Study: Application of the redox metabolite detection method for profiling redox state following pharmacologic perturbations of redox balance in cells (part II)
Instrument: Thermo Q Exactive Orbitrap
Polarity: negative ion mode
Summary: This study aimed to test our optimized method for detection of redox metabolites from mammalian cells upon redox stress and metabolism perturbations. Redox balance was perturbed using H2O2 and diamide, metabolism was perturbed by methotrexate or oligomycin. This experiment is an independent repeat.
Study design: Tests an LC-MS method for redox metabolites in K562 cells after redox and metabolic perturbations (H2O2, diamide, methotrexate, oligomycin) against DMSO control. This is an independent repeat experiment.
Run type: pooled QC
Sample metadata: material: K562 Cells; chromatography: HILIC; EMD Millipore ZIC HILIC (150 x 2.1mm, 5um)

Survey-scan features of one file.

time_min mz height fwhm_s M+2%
11.62 205.160 1.0e5 100 -
11.62 136.950 5.7e4 28 -
11.64 336.888 1.4e5 23 -
11.66 465.983 2.2e5 15 -
11.66 338.067 1.5e5 9 -
11.66 190.036 9.6e4 15 -
11.66 243.472 7.4e4 8 -
11.66 122.968 6.4e4 26 -
11.66 136.962 6.1e4 39 -
11.69 197.977 1.4e5 13 -
11.69 144.111 7.0e4 85 -
11.69 143.035 6.6e4 44 -
11.73 199.970 9.9e5 13 -
11.73 374.998 5.9e5 12 -
11.73 168.982 3.9e5 13 -
11.73 158.944 1.0e5 31 -
11.73 286.934 9.3e4 11 -
11.73 201.965 8.5e4 15 -
11.73 384.912 6.1e4 9 -
11.73 187.025 5.9e4 11 -
11.73 239.140 5.9e4 37 -
11.73 221.030 5.6e4 18 -
11.77 343.008 2.5e5 11 -
11.77 236.024 1.9e5 9 -
11.77 197.979 1.2e5 9 -
11.77 264.952 8.8e4 11 -
11.77 156.949 8.4e4 48 -
11.79 359.003 3.9e5 13 -
11.79 385.063 8.3e4 24 -
11.80 633.130 3.3e5 12 10
11.80 562.949 2.2e5 13 10
11.80 452.083 2.2e5 12 -
11.80 205.036 2.0e5 20 -
11.80 244.953 1.5e5 11 -
11.80 731.108 1.3e5 13 -
11.80 709.126 1.2e5 13 -
11.80 148.965 9.9e4 11 -
11.80 409.100 8.3e4 14 -
11.80 225.538 7.3e4 11 -
11.80 376.002 6.5e4 13 -
11.80 226.942 5.9e4 15 -
11.82 334.958 8.6e5 10 3
11.82 306.067 8.8e4 14 -
11.82 667.067 6.8e4 14 59
11.82 279.036 6.2e4 11 -
11.84 617.155 1.1e5 13 5
11.84 275.089 1.1e5 11 -
11.84 293.534 8.1e4 11 -
11.86 377.014 5.9e5 12 -
11.86 352.969 2.5e5 14 -
11.88 588.077 5.8e5 12 6
11.88 179.020 2.3e5 17 -
11.88 93.035 1.2e5 104 -
11.88 186.965 1.1e5 13 -
11.88 100.988 8.7e4 22 -
11.88 347.003 7.1e4 8 -
11.91 94.981 1.0e6 11 -
11.91 496.989 2.3e5 13 -
11.91 273.002 1.5e5 9 -
11.91 265.020 1.1e5 13 -
11.91 558.040 1.0e5 11 -
11.91 561.911 9.8e4 12 -
11.91 550.922 8.5e4 8 -
11.91 603.909 8.5e4 11 -
11.91 158.925 8.1e4 15 -
11.91 542.931 6.7e4 11 -
11.91 543.931 5.6e4 7 -
11.93 313.005 9.4e4 22 -
11.93 594.928 8.5e4 8 -
11.93 359.990 7.5e4 15 -
11.95 493.947 4.6e5 9 -
11.95 111.020 1.8e5 17 -
11.95 176.927 8.9e4 15 -
11.95 564.914 8.6e4 11 -
11.95 505.435 6.8e4 9 -
11.95 735.934 6.6e4 9 -
11.95 259.013 6.1e4 8 -
11.95 512.923 5.6e4 12 -
11.95 554.921 5.6e4 12 -
11.97 275.018 9.7e5 14 -
11.97 261.073 4.6e5 12 -
11.97 526.911 1.6e5 13 -
11.97 553.925 1.1e5 11 -
11.98 282.953 8.2e5 7 5
11.98 264.943 6.1e5 12 -
11.98 372.986 5.7e5 11 -
11.98 520.908 3.9e5 12 -
11.98 323.029 3.6e5 15 -
11.98 194.937 3.4e5 11 -
11.98 247.057 3.0e5 10 -
11.98 392.904 2.2e5 17 20
11.98 252.960 2.2e5 19 -
11.98 535.884 1.5e5 14 -
11.98 229.047 1.3e5 10 -
11.98 624.892 1.2e5 13 -
11.98 522.942 1.1e5 15 -
11.98 501.935 1.0e5 10 -
11.98 988.913 9.6e4 17 -
11.98 370.970 8.7e4 7 -
11.98 267.438 8.2e4 10 -
